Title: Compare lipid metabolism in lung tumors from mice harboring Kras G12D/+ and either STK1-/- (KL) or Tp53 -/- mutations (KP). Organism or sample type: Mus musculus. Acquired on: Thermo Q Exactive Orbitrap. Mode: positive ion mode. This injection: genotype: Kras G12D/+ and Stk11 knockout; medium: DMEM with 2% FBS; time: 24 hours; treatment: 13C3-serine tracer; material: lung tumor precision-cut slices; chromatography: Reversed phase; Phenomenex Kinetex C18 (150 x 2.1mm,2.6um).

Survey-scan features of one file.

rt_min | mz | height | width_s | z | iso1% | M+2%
11.40 | 1567.077 | 8.4e5 | 7 | - | - | -
11.40 | 1394.059 | 7.4e5 | 6 | 1 | 107 | -
11.40 | 1624.079 | 6.7e5 | 4 | 1 | 76 | 67
11.41 | 715.575 | 2.5e6 | 5 | 1 | 44 | -
11.41 | 902.808 | 2.3e6 | 18 | - | - | -
11.41 | 796.549 | 2.2e6 | 7 | 1 | 56 | 22
11.41 | 860.806 | 8.3e5 | 11 | - | - | -
11.41 | 726.505 | 6.6e5 | 8 | - | - | -
11.41 | 1651.091 | 6.2e5 | 10 | - | - | -
11.42 | 834.785 | 1.9e6 | 10 | - | - | -
11.42 | 734.569 | 1.1e6 | 7 | - | - | -
11.42 | 862.821 | 1.1e6 | 18 | - | - | -
11.42 | 832.571 | 1.0e6 | 4 | - | - | -
11.42 | 1542.073 | 9.6e5 | 9 | 1 | 117 | -
11.42 | 1418.022 | 6.2e5 | 4 | 1 | 91 | -
11.42 | 1534.084 | 4.9e6 | 5 | 1 | 127 | -
11.42 | 814.594 | 2.9e6 | 5 | 1 | 65 | -
11.42 | 748.549 | 2.0e6 | 6 | 1 | 40 | -
11.42 | 834.526 | 1.8e6 | 11 | 1 | 74 | -
11.42 | 763.547 | 1.4e6 | 5 | - | - | -
11.42 | 933.849 | 1.1e6 | 11 | - | - | -
11.42 | 1558.084 | 8.3e5 | 5 | 1 | 91 | -
11.42 | 845.821 | 8.3e5 | 14 | - | - | -
11.42 | 768.493 | 7.8e5 | 4 | 1 | 75 | -
11.42 | 694.480 | 7.4e5 | 5 | - | - | -
11.42 | 547.472 | 7.1e5 | 6 | - | - | -
11.42 | 554.514 | 6.1e5 | 5 | - | - | -
11.43 | 927.811 | 7.6e6 | 26 | - | - | -
11.43 | 591.534 | 6.3e6 | 5 | 1 | 37 | 11
11.43 | 738.542 | 2.8e6 | 7 | 1 | 38 | -
11.43 | 829.768 | 2.7e6 | 15 | - | - | -
11.43 | 785.606 | 2.6e6 | 5 | 1 | 58 | -
11.43 | 827.762 | 2.3e6 | 12 | - | - | -
11.43 | 824.579 | 2.0e6 | 8 | 1 | 51 | -
11.43 | 745.585 | 1.8e6 | 5 | 1 | 60 | -
11.43 | 766.594 | 1.4e6 | 6 | 1 | 57 | -
11.43 | 861.764 | 1.1e6 | 16 | 1 | 60 | -
11.43 | 534.488 | 9.3e5 | 4 | - | - | -
11.43 | 737.588 | 8.1e5 | 5 | - | - | -
11.43 | 828.704 | 7.5e5 | 4 | - | - | -
11.44 | 784.585 | 2.8e6 | 4 | 1 | 60 | -
11.44 | 826.536 | 2.1e6 | 5 | 1 | 50 | -
11.44 | 835.788 | 2.0e6 | 9 | - | - | -
11.44 | 768.580 | 1.6e6 | 5 | 1 | 54 | -
11.44 | 773.552 | 8.9e5 | 4 | - | - | -
11.44 | 954.832 | 8.7e5 | 24 | - | - | -
11.44 | 851.562 | 8.0e5 | 6 | - | - | -
11.44 | 1256.791 | 7.6e5 | 5 | - | - | -
11.44 | 540.535 | 7.5e5 | 4 | - | - | -
11.44 | 909.807 | 7.2e5 | 6 | - | - | -
11.44 | 760.583 | 6.3e5 | 3 | - | - | -
11.44 | 933.772 | 6.1e5 | 4 | - | - | -
11.45 | 842.590 | 7.0e6 | 4 | 1 | 53 | 12
11.45 | 889.580 | 6.6e6 | 5 | 1 | 45 | 19
11.45 | 904.814 | 3.5e6 | 19 | - | - | -
11.45 | 831.776 | 2.9e6 | 15 | 1 | 73 | 105
11.45 | 564.429 | 1.8e6 | 4 | - | - | -
11.45 | 741.542 | 1.2e6 | 5 | - | - | -
11.45 | 868.606 | 1.1e6 | 4 | 1 | 49 | -
11.45 | 679.565 | 9.1e5 | 5 | - | - | -
11.45 | 932.865 | 9.0e5 | 6 | - | - | -
11.45 | 842.812 | 7.2e5 | 6 | - | - | -
11.45 | 535.491 | 6.1e5 | 3 | - | - | -
11.46 | 906.606 | 7.6e6 | 5 | 1 | 55 | 16
11.46 | 1510.084 | 6.6e6 | 5 | 1 | 103 | -
11.46 | 1448.069 | 3.5e6 | 6 | 1 | 95 | -
11.46 | 931.842 | 2.2e6 | 19 | - | - | -
11.46 | 830.771 | 1.9e6 | 10 | - | - | -
11.46 | 740.520 | 1.7e6 | 4 | - | - | -
11.46 | 516.426 | 1.6e6 | 4 | 1 | 34 | -
11.46 | 837.794 | 1.5e6 | 13 | - | - | -
11.46 | 540.498 | 1.2e6 | 4 | - | - | -
11.46 | 777.563 | 1.1e6 | 3 | - | - | -
11.46 | 790.574 | 9.7e5 | 4 | 1 | 46 | -
11.46 | 666.507 | 9.0e5 | 7 | - | - | -
11.46 | 1453.099 | 8.8e5 | 4 | 1 | 90 | -
11.46 | 934.822 | 6.1e5 | 7 | - | - | -
11.46 | 563.539 | 6.1e5 | 10 | - | - | -
11.47 | 825.563 | 2.5e6 | 5 | 1 | 64 | -
11.47 | 828.764 | 2.3e6 | 8 | - | - | -
11.47 | 774.711 | 2.1e6 | 22 | 1 | 60 | -
11.47 | 886.822 | 1.7e6 | 18 | 1 | 70 | -
11.47 | 1255.788 | 1.3e6 | 6 | - | - | -
11.47 | 858.753 | 1.2e6 | 16 | 1 | 61 | -
11.47 | 1522.085 | 1.2e6 | 5 | 1 | 81 | -
11.47 | 1451.078 | 6.8e5 | 4 | - | - | -
11.47 | 935.779 | 6.2e5 | 3 | - | - | -
11.48 | 646.581 | 2.5e6 | 4 | 1 | 41 | -
11.48 | 691.574 | 1.6e6 | 4 | 1 | 27 | -
11.48 | 835.621 | 1.5e6 | 6 | 1 | 59 | -
11.48 | 843.815 | 1.2e6 | 6 | 1 | 49 | -
11.48 | 836.792 | 1.2e6 | 15 | - | - | -
11.48 | 531.462 | 1.2e6 | 11 | - | - | -
11.48 | 722.563 | 1.2e6 | 3 | - | - | -
11.48 | 839.801 | 1.1e6 | 9 | 1 | 60 | 91
11.48 | 746.533 | 8.9e5 | 7 | 1 | 67 | -
11.48 | 850.559 | 8.1e5 | 11 | - | - | -
11.48 | 890.817 | 7.0e5 | 5 | - | - | -
11.48 | 1569.086 | 6.6e5 | 10 | - | - | -
11.49 | 721.585 | 5.8e6 | 4 | 1 | 44 | -
11.49 | 802.535 | 2.6e6 | 4 | 1 | 60 | -
11.49 | 894.600 | 2.5e6 | 3 | 1 | 50 | 25
11.49 | 688.528 | 1.9e6 | 7 | 1 | 58 | -
11.49 | 641.550 | 7.0e5 | 4 | - | - | -
11.49 | 642.552 | 6.6e5 | 2 | - | - | -
11.49 | 1474.084 | 4.8e6 | 4 | 1 | 71 | 41
11.49 | 841.568 | 3.8e6 | 7 | 1 | 38 | -
11.49 | 637.556 | 2.1e6 | 5 | 1 | 57 | -
11.49 | 1608.099 | 1.5e6 | 6 | 1 | 80 | -
11.49 | 1479.114 | 1.2e6 | 4 | 1 | 85 | 59
11.49 | 900.555 | 7.4e5 | 3 | - | - | -
11.49 | 676.490 | 6.1e5 | 3 | - | - | -
11.50 | 897.584 | 2.4e6 | 4 | 1 | 61 | -
11.50 | 1635.117 | 1.8e6 | 6 | 1 | 51 | 30
11.50 | 1658.114 | 9.9e5 | 3 | 1 | 113 | -
11.51 | 1507.121 | 3.0e6 | 3 | 1 | 72 | 58
11.51 | 1581.137 | 2.5e6 | 3 | 1 | 110 | 52
11.51 | 1426.136 | 1.8e6 | 3 | - | - | -
11.51 | 1457.106 | 1.2e6 | 3 | 1 | 99 | -
11.51 | 864.639 | 9.5e5 | 5 | - | - | -
11.52 | 690.544 | 6.6e6 | 6 | 1 | 49 | 14
11.52 | 1421.106 | 4.9e6 | 3 | 1 | 90 | 46
11.52 | 636.496 | 2.6e6 | 5 | 1 | 35 | -
11.52 | 1516.113 | 1.6e6 | 5 | 1 | 51 | -
11.52 | 1511.137 | 9.9e5 | 3 | - | - | -
11.52 | 722.546 | 7.4e5 | 3 | - | - | -
11.52 | 1541.123 | 6.7e5 | 4 | - | - | -
11.53 | 681.523 | 4.1e6 | 4 | 1 | 32 | -
11.53 | 873.584 | 2.9e6 | 4 | 1 | 50 | -
11.53 | 613.555 | 2.3e6 | 5 | - | - | -
11.53 | 1634.114 | 1.8e6 | 5 | - | - | -
11.53 | 1418.078 | 1.4e6 | 4 | 1 | 52 | -
11.53 | 818.592 | 1.1e6 | 7 | - | - | -
11.54 | 712.526 | 6.8e6 | 3 | 1 | 43 | -
11.54 | 1557.136 | 5.9e6 | 3 | 1 | 91 | 44
11.54 | 776.580 | 2.6e6 | 5 | 1 | 38 | -
11.54 | 1584.099 | 2.3e6 | 3 | 1 | 102 | 90
11.54 | 1610.114 | 2.2e6 | 5 | 1 | 75 | 60
11.54 | 1441.074 | 1.8e6 | 4 | 1 | 93 | -
11.54 | 614.558 | 1.5e6 | 3 | - | - | -
11.54 | 836.521 | 1.4e6 | 4 | - | - | -
11.54 | 741.526 | 1.1e6 | 9 | - | - | -
11.54 | 870.599 | 8.0e5 | 5 | - | - | -
11.55 | 1533.136 | 2.4e6 | 3 | 1 | 96 | 76
11.55 | 1431.088 | 8.2e5 | 4 | 1 | 125 | -
11.56 | 700.573 | 6.2e6 | 5 | 1 | 41 | -
11.56 | 661.527 | 4.9e6 | 4 | 1 | 35 | -
11.56 | 579.534 | 4.5e6 | 5 | 1 | 37 | -
11.56 | 1424.068 | 4.1e6 | 7 | 1 | 72 | 58
11.56 | 1498.083 | 2.4e6 | 3 | 1 | 92 | -
11.56 | 1396.072 | 1.2e6 | 2 | - | - | -
11.56 | 810.600 | 8.8e5 | 4 | - | - | -
11.56 | 865.578 | 2.1e6 | 3 | - | - | -
11.56 | 1367.057 | 1.1e6 | 4 | - | - | -
11.56 | 763.546 | 8.7e5 | 2 | - | - | -
11.57 | 882.606 | 1.5e6 | 5 | - | - | -
11.57 | 1519.077 | 9.1e5 | 4 | - | - | -
11.58 | 1434.053 | 2.6e6 | 6 | 1 | 65 | -
11.58 | 682.561 | 2.3e6 | 7 | 1 | 56 | -
11.58 | 1420.035 | 9.2e5 | 7 | - | - | -
11.59 | 744.494 | 2.1e6 | 6 | - | - | -
11.59 | 711.551 | 1.3e6 | 7 | - | - | -
11.59 | 1420.076 | 1.2e6 | 6 | - | - | -
11.60 | 670.480 | 2.1e6 | 6 | - | - | -
11.60 | 520.508 | 1.7e6 | 7 | - | - | -
11.60 | 1572.113 | 1.0e6 | 6 | - | - | -
11.61 | 772.548 | 9.9e5 | 2 | - | - | -
11.61 | 725.511 | 8.5e5 | 5 | - | - | -
11.62 | 812.522 | 3.7e6 | 5 | 1 | 61 | -
11.62 | 1518.066 | 1.1e6 | 7 | - | - | -
11.63 | 710.548 | 7.6e6 | 7 | - | - | -
11.63 | 1444.036 | 4.2e6 | 4 | 1 | 94 | 58
11.63 | 1450.084 | 6.6e6 | 4 | 1 | 86 | 30
11.63 | 714.541 | 5.0e6 | 6 | 1 | 52 | -
11.63 | 1474.083 | 3.0e6 | 6 | 1 | 109 | -
11.63 | 915.595 | 2.0e6 | 4 | 1 | 67 | -
11.63 | 1587.119 | 1.7e6 | 8 | - | - | -
11.63 | 704.523 | 1.7e6 | 6 | - | - | -
11.63 | 887.564 | 1.3e6 | 4 | - | - | -
11.63 | 1545.089 | 1.2e6 | 6 | - | - | -
11.63 | 1371.024 | 1.2e6 | 3 | - | - | -
11.63 | 536.165 | 1.1e6 | 4 | - | - | -
11.63 | 745.497 | 8.8e5 | 6 | - | - | -
11.63 | 1521.080 | 7.8e5 | 7 | - | - | -
11.63 | 866.584 | 7.7e5 | 8 | - | - | -
11.63 | 1426.029 | 7.6e5 | 3 | 1 | 139 | -
11.64 | 655.566 | 4.7e6 | 4 | 1 | 50 | -
11.64 | 932.621 | 3.5e6 | 4 | 1 | 42 | -
11.64 | 1470.090 | 1.5e6 | 3 | - | - | -
11.64 | 750.563 | 1.2e6 | 3 | - | - | -
11.64 | 923.779 | 1.2e6 | 3 | - | - | -
11.64 | 671.485 | 1.0e6 | 6 | - | - | -
11.64 | 1548.104 | 7.8e5 | 4 | - | - | -
11.65 | 1483.094 | 3.5e6 | 4 | 1 | 111 | -
11.65 | 766.594 | 2.1e6 | 4 | 1 | 46 | -
11.65 | 1494.051 | 2.0e6 | 3 | 1 | 67 | -
11.65 | 817.569 | 1.8e6 | 4 | - | - | -
11.65 | 827.762 | 1.6e6 | 6 | - | - | -
11.65 | 829.768 | 1.5e6 | 5 | - | - | -
11.65 | 828.765 | 1.4e6 | 4 | - | - | -
11.65 | 931.844 | 1.3e6 | 3 | - | - | -
11.65 | 1612.129 | 1.0e6 | 4 | 1 | 94 | -
11.66 | 777.564 | 6.6e6 | 4 | 1 | 43 | -
11.66 | 898.766 | 4.7e6 | 5 | - | - | -
11.66 | 720.495 | 4.6e6 | 5 | 1 | 57 | -
11.66 | 814.559 | 4.2e6 | 5 | 1 | 43 | -
11.66 | 900.801 | 4.0e6 | 5 | - | - | -
11.66 | 1563.118 | 2.9e6 | 3 | - | - | -
11.66 | 736.584 | 2.1e6 | 5 | 1 | 48 | -
11.66 | 1589.134 | 2.0e6 | 3 | - | - | -
11.66 | 678.544 | 1.7e6 | 4 | - | - | -
11.66 | 928.814 | 1.6e6 | 4 | - | - | -
11.66 | 657.235 | 1.4e6 | 3 | - | - | -
11.66 | 920.770 | 1.3e6 | 4 | 1 | 65 | -
11.66 | 840.562 | 1.2e6 | 4 | - | - | -
11.66 | 928.833 | 1.1e6 | 6 | - | - | -
11.66 | 604.538 | 8.2e5 | 4 | - | - | -
11.66 | 599.503 | 6.9e5 | 3 | - | - | -
11.67 | 880.585 | 7.6e6 | 4 | 1 | 37 | -
11.67 | 924.802 | 4.7e6 | 4 | - | - | -
11.67 | 818.569 | 2.5e6 | 4 | - | - | -
11.67 | 722.513 | 2.2e6 | 4 | - | - | -
11.67 | 833.781 | 2.1e6 | 6 | - | - | -
11.67 | 1446.088 | 1.3e6 | 3 | 1 | 94 | 79
11.67 | 926.808 | 1.3e6 | 5 | - | - | -
11.67 | 763.510 | 1.1e6 | 5 | - | - | -
11.67 | 832.778 | 1.1e6 | 4 | - | - | -
11.67 | 1402.028 | 9.9e5 | 2 | - | - | -
11.68 | 716.558 | 4.1e6 | 4 | 1 | 53 | -
11.68 | 543.547 | 3.8e6 | 4 | 1 | 48 | -
11.68 | 1476.098 | 2.5e6 | 7 | 1 | 97 | 45
11.68 | 1510.116 | 2.2e6 | 3 | - | - | -
11.68 | 1470.052 | 1.8e6 | 5 | 1 | 125 | 87
11.68 | 1500.097 | 1.7e6 | 7 | 1 | 77 | -
11.68 | 902.808 | 1.4e6 | 6 | - | - | -
11.68 | 1520.071 | 1.2e6 | 3 | - | - | -
11.68 | 1496.104 | 1.0e6 | 4 | - | - | -
11.69 | 525.537 | 6.7e6 | 4 | 1 | 38 | -
11.69 | 740.522 | 6.1e6 | 4 | 1 | 48 | 15
11.69 | 1435.121 | 5.3e6 | 6 | 1 | 82 | -
11.69 | 518.493 | 4.2e6 | 5 | 1 | 44 | -
11.69 | 536.503 | 3.0e6 | 5 | 1 | 47 | -
11.69 | 1472.106 | 2.6e6 | 3 | 1 | 72 | -
11.69 | 788.559 | 1.4e6 | 3 | - | - | -
11.69 | 1428.041 | 1.2e6 | 4 | 1 | 95 | -
11.69 | 672.495 | 1.0e6 | 5 | - | - | -
11.70 | 793.569 | 2.0e6 | 9 | - | - | -
11.70 | 743.542 | 1.2e6 | 5 | - | - | -
11.72 | 1109.318 | 9.6e5 | 3 | - | - | -
11.73 | 1522.107 | 2.4e6 | 8 | 1 | 102 | -
11.74 | 770.510 | 1.9e6 | 8 | - | - | -
11.74 | 792.566 | 1.9e6 | 10 | - | - | -
11.74 | 746.511 | 1.3e6 | 9 | - | - | -
11.75 | 1503.118 | 1.3e6 | 3 | - | - | -
11.76 | 791.578 | 1.7e6 | 4 | - | - | -
11.76 | 698.512 | 1.6e6 | 7 | 1 | 70 | -
11.76 | 856.584 | 4.5e6 | 10 | 1 | 50 | -
11.76 | 794.570 | 4.5e6 | 9 | 1 | 49 | -
11.76 | 1455.110 | 2.1e6 | 5 | - | - | -
11.76 | 829.768 | 1.5e6 | 4 | - | - | -
11.76 | 843.584 | 1.4e6 | 7 | - | - | -
11.76 | 832.778 | 1.3e6 | 4 | - | - | -
11.77 | 770.569 | 5.3e6 | 6 | 1 | 42 | -
11.77 | 898.768 | 3.4e6 | 4 | - | - | -
11.77 | 631.566 | 1.6e6 | 3 | - | - | -
11.77 | 702.588 | 1.4e6 | 4 | - | - | -
11.77 | 739.509 | 1.4e6 | 4 | - | - | -
11.77 | 871.757 | 1.2e6 | 5 | - | - | -
11.78 | 896.770 | 5.5e6 | 4 | - | - | -
11.78 | 894.754 | 5.1e6 | 4 | - | - | -
11.78 | 924.801 | 4.4e6 | 6 | 1 | 80 | 36
11.78 | 927.810 | 3.6e6 | 4 | 1 | 56 | -
11.78 | 826.759 | 1.5e6 | 5 | - | - | -
11.78 | 835.788 | 1.3e6 | 3 | - | - | -
11.79 | 900.801 | 5.0e6 | 4 | 1 | 72 | 20
11.79 | 928.833 | 1.6e6 | 7 | - | - | -
11.79 | 549.487 | 1.4e6 | 6 | - | - | -
11.79 | 860.806 | 1.4e6 | 4 | - | - | -
11.79 | 1498.120 | 1.4e6 | 3 | - | - | -
11.80 | 903.811 | 4.0e6 | 5 | 1 | 58 | -
11.80 | 840.573 | 3.1e6 | 5 | - | - | -
11.80 | 1512.155 | 2.0e6 | 3 | - | - | -
11.80 | 931.843 | 1.6e6 | 4 | - | - | -
11.80 | 833.782 | 1.5e6 | 3 | - | - | -
11.80 | 828.765 | 1.1e6 | 3 | - | - | -
11.81 | 717.590 | 6.1e6 | 4 | 1 | 49 | -
11.81 | 1496.066 | 5.0e6 | 4 | 1 | 83 | -
11.81 | 822.600 | 3.8e6 | 4 | 1 | 43 | -
11.81 | 1562.114 | 2.0e6 | 9 | 1 | 93 | -
11.81 | 834.588 | 1.5e6 | 3 | - | - | -
11.82 | 1597.123 | 1.3e6 | 3 | - | - | -
11.83 | 873.764 | 1.5e6 | 7 | - | - | -
11.83 | 814.573 | 1.8e6 | 3 | - | - | -
11.83 | 704.559 | 1.2e6 | 5 | - | - | -
11.83 | 1587.117 | 1.2e6 | 5 | - | - | -
11.84 | 1570.082 | 5.3e6 | 4 | 1 | 125 | 52
11.85 | 804.551 | 5.1e6 | 10 | 1 | 63 | -
11.85 | 1497.111 | 1.7e6 | 3 | - | - | -
11.87 | 765.561 | 2.3e6 | 3 | - | - | -
11.88 | 623.503 | 1.5e6 | 7 | - | - | -
11.89 | 1472.107 | 5.0e6 | 5 | 1 | 84 | -
11.90 | 796.524 | 1.0e6 | 7 | - | - | -
11.90 | 1460.067 | 1.6e6 | 4 | - | - | -
11.90 | 1504.076 | 1.4e6 | 4 | 1 | 110 | -
11.90 | 768.582 | 1.0e6 | 4 | - | - | -
11.90 | 724.521 | 8.9e5 | 5 | - | - | -
11.91 | 1480.075 | 2.6e6 | 4 | 1 | 78 | -
11.91 | 1530.088 | 1.5e6 | 3 | - | - | -
11.92 | 1521.148 | 2.2e6 | 5 | - | - | -
11.93 | 772.528 | 4.2e6 | 7 | - | - | -
11.93 | 1504.035 | 2.5e6 | 4 | 1 | 93 | -
11.93 | 835.595 | 1.9e6 | 5 | - | - | -
11.93 | 600.507 | 1.9e6 | 6 | - | - | -
11.93 | 746.512 | 1.9e6 | 5 | - | - | -
11.93 | 816.590 | 1.5e6 | 11 | - | - | -
11.94 | 767.576 | 6.8e6 | 6 | - | - | -
11.94 | 1456.037 | 5.9e6 | 5 | 1 | 119 | 54
11.94 | 763.507 | 1.3e6 | 5 | - | - | -
11.95 | 1480.036 | 7.2e6 | 4 | 1 | 81 | 37
11.95 | 842.626 | 5.4e6 | 5 | 1 | 56 | -
11.95 | 1475.128 | 4.1e6 | 9 | - | - | -
11.95 | 575.503 | 4.1e6 | 6 | 1 | 43 | -
11.95 | 648.496 | 3.3e6 | 6 | 1 | 43 | -
11.95 | 882.601 | 2.8e6 | 5 | 1 | 56 | -
11.95 | 1424.106 | 2.7e6 | 5 | 1 | 65 | -
11.95 | 1432.038 | 2.4e6 | 4 | 1 | 73 | 49
11.95 | 710.512 | 1.4e6 | 6 | 1 | 66 | -
11.95 | 1432.075 | 1.1e6 | 7 | 1 | 81 | -
11.95 | 778.574 | 8.8e5 | 7 | - | - | -
11.95 | 1488.046 | 7.7e5 | 7 | - | - | -
11.96 | 754.574 | 3.3e6 | 5 | - | - | -
11.96 | 1448.066 | 1.6e6 | 6 | 1 | 87 | -
11.96 | 793.568 | 1.6e6 | 5 | - | - | -
11.96 | 762.504 | 1.4e6 | 9 | - | - | -
11.96 | 765.562 | 1.1e6 | 7 | - | - | -
11.96 | 599.486 | 9.1e5 | 7 | - | - | -
11.96 | 728.522 | 9.0e5 | 6 | - | - | -
11.96 | 1496.067 | 7.5e5 | 5 | - | - | -
11.97 | 793.590 | 4.7e6 | 9 | - | - | -
11.97 | 599.503 | 4.1e6 | 6 | - | - | -
11.97 | 1572.099 | 2.9e6 | 5 | 1 | 89 | -
11.97 | 1472.067 | 2.5e6 | 8 | 1 | 98 | -
11.97 | 800.579 | 2.1e6 | 6 | 1 | 54 | -
11.97 | 841.578 | 1.7e6 | 7 | - | - | -
11.97 | 750.532 | 1.5e6 | 3 | - | - | -
11.97 | 1462.084 | 1.4e6 | 4 | 1 | 85 | -
11.97 | 926.808 | 1.4e6 | 7 | - | - | -
11.97 | 781.621 | 1.1e6 | 5 | - | - | -
11.97 | 1507.093 | 1.1e6 | 8 | - | - | -
11.97 | 1615.151 | 5.0e6 | 7 | - | - | -
11.97 | 742.573 | 3.5e6 | 6 | 1 | 43 | -
11.97 | 1486.085 | 2.2e6 | 6 | 1 | 92 | -
11.97 | 698.511 | 2.1e6 | 5 | - | - | -
11.97 | 773.530 | 2.0e6 | 8 | - | - | -
11.97 | 902.808 | 1.6e6 | 8 | - | - | -
11.97 | 738.506 | 1.5e6 | 8 | 1 | 71 | -
11.97 | 1438.122 | 1.2e6 | 4 | - | - | -
11.97 | 1640.163 | 1.1e6 | 6 | 1 | 111 | 109
11.97 | 730.574 | 9.7e5 | 4 | - | - | -
11.97 | 575.474 | 7.4e5 | 3 | - | - | -
11.97 | 1422.091 | 7.0e5 | 5 | - | - | -
11.98 | 1474.123 | 5.2e6 | 12 | - | - | -
11.98 | 896.770 | 3.4e6 | 10 | - | - | -
11.98 | 768.591 | 2.9e6 | 7 | 1 | 48 | -
11.98 | 1533.157 | 1.6e6 | 6 | 1 | 45 | -
11.98 | 1599.117 | 1.5e6 | 4 | - | - | -
11.98 | 868.820 | 1.1e6 | 6 | - | - | -
11.98 | 1439.087 | 9.4e5 | 6 | - | - | -
11.98 | 1511.170 | 7.6e5 | 3 | - | - | -
11.99 | 830.567 | 4.0e6 | 5 | 1 | 65 | -
11.99 | 755.578 | 1.3e6 | 5 | - | - | -
11.99 | 1530.052 | 1.3e6 | 7 | 1 | 72 | -
11.99 | 750.598 | 1.3e6 | 8 | - | - | -
11.99 | 523.601 | 1.2e6 | 7 | - | - | -
11.99 | 650.512 | 1.1e6 | 5 | - | - | -
11.99 | 1456.076 | 8.2e5 | 6 | - | - | -
12.00 | 821.741 | 3.3e6 | 8 | - | - | -
12.00 | 1506.050 | 2.2e6 | 7 | 1 | 101 | 85
12.00 | 1527.111 | 2.2e6 | 5 | - | - | -
12.00 | 1483.054 | 1.8e6 | 5 | - | - | -
12.00 | 1439.128 | 1.6e6 | 5 | - | - | -
12.00 | 794.596 | 1.4e6 | 6 | - | - | -
12.00 | 860.607 | 1.3e6 | 6 | - | - | -
12.00 | 838.558 | 1.2e6 | 7 | - | - | -
12.00 | 1579.151 | 1.0e6 | 4 | - | - | -
12.00 | 788.542 | 9.8e5 | 5 | - | - | -
12.00 | 794.571 | 9.0e5 | 7 | - | - | -
12.00 | 840.555 | 6.4e5 | 5 | - | - | -
12.01 | 1528.131 | 6.2e6 | 5 | 1 | 94 | -
12.01 | 1574.110 | 3.7e6 | 5 | 1 | 96 | 63
12.01 | 1552.126 | 3.0e6 | 6 | 1 | 87 | -
12.01 | 904.814 | 2.7e6 | 6 | 1 | 64 | -
12.01 | 927.812 | 2.3e6 | 7 | 1 | 65 | -
12.01 | 1498.124 | 2.0e6 | 5 | - | - | -
12.01 | 1452.095 | 1.3e6 | 4 | 1 | 58 | -
12.01 | 750.543 | 1.3e6 | 4 | 1 | 65 | -
12.01 | 738.540 | 8.6e5 | 4 | - | - | -
12.01 | 512.197 | 7.7e5 | 3 | - | - | -
12.01 | 1484.149 | 7.3e5 | 4 | - | - | -
12.02 | 900.801 | 6.0e6 | 7 | - | - | -
